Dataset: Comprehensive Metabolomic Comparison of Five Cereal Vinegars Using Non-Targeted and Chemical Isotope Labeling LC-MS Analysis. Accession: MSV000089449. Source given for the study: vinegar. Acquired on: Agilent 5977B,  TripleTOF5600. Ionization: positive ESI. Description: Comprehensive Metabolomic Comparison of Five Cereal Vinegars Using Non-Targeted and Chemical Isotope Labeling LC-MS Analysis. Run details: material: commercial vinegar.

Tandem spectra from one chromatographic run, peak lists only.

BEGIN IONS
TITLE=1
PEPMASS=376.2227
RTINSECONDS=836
358.1798 8
330.1006 10
279.1753 7
279.1580 10
245.0945 13
235.1282 7
229.1603 9
217.1166 6
211.1423 30
203.0816 6
187.0823 8
183.1492 100
182.0800 8
166.0838 9
157.0747 10
120.0825 9
86.0975 25
70.0679 74
END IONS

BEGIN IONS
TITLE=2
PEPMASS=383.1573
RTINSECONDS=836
338.1256 8
337.1351 28
319.1898 8
298.1472 8
295.1114 15
286.1016 100
269.0953 11
253.1440 31
240.1110 7
224.0971 26
208.0734 10
203.0786 6
151.0769 8
120.0879 7
110.0651 7
103.0573 7
86.0959 14
70.0673 9
END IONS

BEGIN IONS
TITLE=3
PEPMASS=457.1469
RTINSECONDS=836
457.1414 100
439.1479 1
439.1272 4
393.1764 1
342.1195 2
229.0601 10
211.0466 16
201.1096 1
201.0685 2
183.0568 7
155.0599 3
155.0528 2
86.0985 2
72.0863 1
END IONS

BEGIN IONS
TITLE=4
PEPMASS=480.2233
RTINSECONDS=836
462.2851 73
445.1705 17
417.1574 100
372.1855 10
347.1721 10
319.1990 44
265.0328 9
263.0778 57
241.1191 13
233.0833 12
191.1257 11
181.0509 13
176.0671 14
167.1166 14
167.0704 56
164.0702 10
107.0501 11
86.0981 21
END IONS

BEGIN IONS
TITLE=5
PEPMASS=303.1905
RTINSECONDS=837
285.0999 17
257.0980 13
256.1045 3
255.0858 5
218.0839 10
192.0988 7
182.0789 9
181.0714 2
146.0968 3
144.1010 100
110.0565 5
94.0669 3
91.0546 6
88.0412 14
86.1043 3
56.9677 9
56.0535 7
END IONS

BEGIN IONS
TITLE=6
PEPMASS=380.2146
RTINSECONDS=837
380.2104 100
267.1286 51
265.1445 4
265.1101 4
249.1109 4
221.1238 12
219.1157 4
197.1022 5
173.0923 3
166.0904 3
154.0746 4
154.0493 13
141.0694 8
140.1053 9
138.0908 16
136.0852 7
72.0822 4
70.0666 6
END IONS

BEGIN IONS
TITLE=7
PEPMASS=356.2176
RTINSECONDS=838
338.1524 2
245.1915 4
225.1245 7
197.1286 79
152.1048 3
141.0659 8
132.1022 50
129.0672 8
86.0983 100
84.0460 30
END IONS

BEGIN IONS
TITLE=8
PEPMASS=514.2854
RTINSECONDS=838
514.2921 35
496.2837 49
468.1372 48
404.1091 28
383.1845 76
365.1916 79
365.1760 21
355.2014 39
323.0871 20
296.1673 33
229.1198 31
226.1559 29
225.1183 25
219.1323 100
173.1292 26
132.0992 22
131.0772 57
128.0703 24
END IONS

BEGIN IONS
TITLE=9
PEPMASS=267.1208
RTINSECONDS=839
267.1237 100
185.1263 25
149.0566 21
134.9900 3
115.0568 8
105.0663 11
91.0610 22
79.0550 10
70.0698 9
END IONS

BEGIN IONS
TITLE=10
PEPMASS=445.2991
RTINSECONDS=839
445.2944 33
427.1178 22
341.0214 43
341.0057 19
296.1901 36
286.1115 9
281.1193 13
249.0829 8
245.1832 100
218.0941 8
207.0417 8
201.1266 7
173.1320 38
162.0969 10
147.0701 24
133.0612 12
132.1025 12
86.0972 24
END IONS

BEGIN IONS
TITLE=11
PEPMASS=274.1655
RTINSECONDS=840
246.1060 13
231.0989 4
219.0573 6
218.0795 8
201.0479 100
175.0891 7
170.0594 7
97.0979 6
95.0851 11
87.0989 3
86.0957 34
79.0560 10
70.0708 2
END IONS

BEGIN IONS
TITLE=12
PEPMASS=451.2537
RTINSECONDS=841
338.2089 59
338.1746 37
292.1615 80
243.1747 31
227.1718 24
227.1306 60
225.1225 100
209.0925 19
208.0938 50
199.1771 25
197.1260 19
180.1021 48
161.1081 19
161.1019 17
144.1013 95
112.0409 17
86.0986 43
70.0689 54
END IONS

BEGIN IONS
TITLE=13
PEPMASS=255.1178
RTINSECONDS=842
239.1191 63
237.0851 100
237.0429 50
235.0816 91
210.0888 35
187.0744 15
169.0587 42
167.0745 28
154.0208 20
152.0669 30
140.0521 19
136.0080 28
105.9954 39
84.0464 50
79.0558 24
72.9409 18
70.0687 27
69.0724 18
END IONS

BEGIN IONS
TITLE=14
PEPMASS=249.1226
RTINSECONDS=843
231.1332 13
221.1249 100
194.0968 20
181.0755 23
177.0546 25
154.0847 48
130.0697 13
128.0528 13
122.0927 9
120.0832 9
112.0415 18
100.0387 43
84.0474 13
81.0361 40
80.0506 10
79.0601 11
77.0337 10
53.0449 17
END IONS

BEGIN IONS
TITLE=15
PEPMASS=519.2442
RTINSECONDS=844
519.2367 100
501.2768 27
483.1831 19
473.1828 11
417.0800 14
354.1674 46
326.1719 31
281.0513 17
279.1736 61
277.1028 12
241.0826 20
223.0762 13
221.0902 10
213.0894 15
166.0845 40
129.0627 14
120.0789 26
86.0969 51
END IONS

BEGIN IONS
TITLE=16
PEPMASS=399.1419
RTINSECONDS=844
399.1405 100
381.1530 34
327.1382 17
311.0966 2
309.1221 4
268.1003 6
267.1624 4
251.0345 6
249.1575 6
240.1396 8
178.0879 3
177.0519 18
161.0569 5
149.0457 12
145.0235 3
130.0642 4
77.0382 1
END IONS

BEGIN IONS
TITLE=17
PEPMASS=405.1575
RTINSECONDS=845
370.1099 9
369.1209 12
357.1391 18
337.1119 14
316.0945 100
301.0764 47
293.0738 13
293.0641 11
263.1004 23
255.0596 36
254.0195 20
249.1007 10
243.0285 18
217.0806 18
203.0798 18
191.0723 30
177.0553 12
167.0717 29
END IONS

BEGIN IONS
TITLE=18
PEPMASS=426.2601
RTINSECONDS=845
426.2551 62
408.2874 50
408.2447 36
408.1819 100
390.2767 35
380.1838 34
267.1002 23
232.0773 22
229.0793 21
228.0999 21
215.0705 47
194.1186 39
194.0812 54
166.0905 59
162.0879 36
152.1031 22
86.0956 41
72.0836 27
END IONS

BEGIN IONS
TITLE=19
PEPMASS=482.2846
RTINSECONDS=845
418.1329 100
397.1293 97
377.1410 95
367.1456 23
335.1287 22
323.2051 22
321.0913 44
284.0576 41
218.0765 54
203.0953 52
200.0897 52
196.0612 68
184.1215 66
158.0545 46
152.0613 60
143.0841 29
138.0529 57
70.0686 20
END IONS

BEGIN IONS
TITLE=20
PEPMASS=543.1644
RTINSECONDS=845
543.1652 69
525.2112 51
525.1930 51
507.2011 100
507.1667 100
499.2047 17
481.1937 65
463.2097 16
456.2908 63
400.2403 30
363.1262 28
324.9289 27
319.0916 26
308.1255 26
293.1305 13
283.1259 25
221.0490 22
188.1248 41
END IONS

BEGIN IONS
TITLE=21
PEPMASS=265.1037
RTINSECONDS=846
265.1009 100
202.0868 19
195.1115 27
188.0807 37
173.0590 58
167.1040 20
159.0149 24
156.0568 19
149.1074 59
147.0940 19
137.0465 18
132.0652 18
128.0600 26
120.0468 38
117.0713 37
103.0566 16
91.0516 22
79.0569 15
END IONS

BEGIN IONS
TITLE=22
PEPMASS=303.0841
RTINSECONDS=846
303.0886 56
285.1528 29
285.0837 43
285.0432 11
275.1308 11
257.1255 16
255.1336 100
247.0979 11
244.0967 11
201.0716 29
172.1153 42
165.0661 13
158.0991 19
144.1055 16
142.0460 8
131.0438 8
109.0983 7
86.1016 24
END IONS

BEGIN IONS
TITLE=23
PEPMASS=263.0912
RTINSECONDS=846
215.0876 11
175.1265 5
174.0543 2
149.9594 2
147.0446 100
132.0554 4
131.0583 2
130.0698 4
119.0503 28
91.0565 21
65.0403 4
END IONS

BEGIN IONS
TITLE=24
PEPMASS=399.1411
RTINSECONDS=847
381.1364 100
353.1471 14
291.1513 50
265.1168 12
259.0714 35
251.1261 35
194.0743 20
177.0582 78
153.0574 9
145.0557 35
145.0336 66
138.0860 17
69.0709 24
END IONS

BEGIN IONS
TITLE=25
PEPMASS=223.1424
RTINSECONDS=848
223.1431 3
209.0123 11
207.0327 100
195.1458 8
191.0013 89
189.0181 4
176.9863 4
175.9750 3
167.1539 6
164.9837 15
162.9715 11
162.9302 3
160.9505 7
133.0160 6
118.9972 8
82.0678 4
75.0287 3
73.0475 6
END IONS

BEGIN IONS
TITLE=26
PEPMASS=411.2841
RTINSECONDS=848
393.2410 100
393.1739 50
393.1319 25
375.2442 49
365.1649 90
298.1146 33
271.1750 52
252.1168 40
235.1446 48
218.1192 37
209.0580 27
202.0854 27
192.1049 39
188.1030 35
181.0751 25
177.0639 25
168.0759 33
70.0676 32
END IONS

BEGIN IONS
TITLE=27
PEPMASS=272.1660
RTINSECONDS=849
254.1510 36
254.1352 10
226.0881 4
224.0978 4
202.0878 15
198.0900 100
183.0737 16
181.0856 9
159.1093 7
153.0703 5
152.0604 5
145.1047 21
141.0739 3
120.0517 3
113.0614 4
84.9658 4
70.0727 2
70.0645 2
END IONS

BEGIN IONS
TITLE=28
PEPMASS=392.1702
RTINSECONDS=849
392.1644 21
251.0992 15
251.0858 53
221.0838 13
205.0846 25
191.0625 8
181.0552 8
175.0703 11
167.0704 100
161.0635 11
150.0298 26
149.0240 50
145.0628 14
144.0615 12
124.0539 10
122.0348 11
107.0516 21
77.0374 8
END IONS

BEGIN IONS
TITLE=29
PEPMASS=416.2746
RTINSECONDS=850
398.1481 4
372.2062 6
270.0885 7
257.1868 40
256.0298 5
245.1872 16
222.0742 3
189.1337 4
172.1188 4
144.1014 100
143.1107 4
132.1018 4
116.0658 3
88.0407 5
87.1011 4
86.1000 21
77.0376 4
70.0713 11
END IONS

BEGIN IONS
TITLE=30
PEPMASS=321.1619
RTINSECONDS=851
321.1598 100
275.1845 11
275.1424 11
266.0081 28
259.1191 8
249.1229 19
247.1281 15
247.0912 5
235.1208 18
234.1114 16
234.0223 18
232.1030 6
207.1148 5
207.0711 18
201.1014 7
191.9773 9
185.1087 15
171.0991 6
END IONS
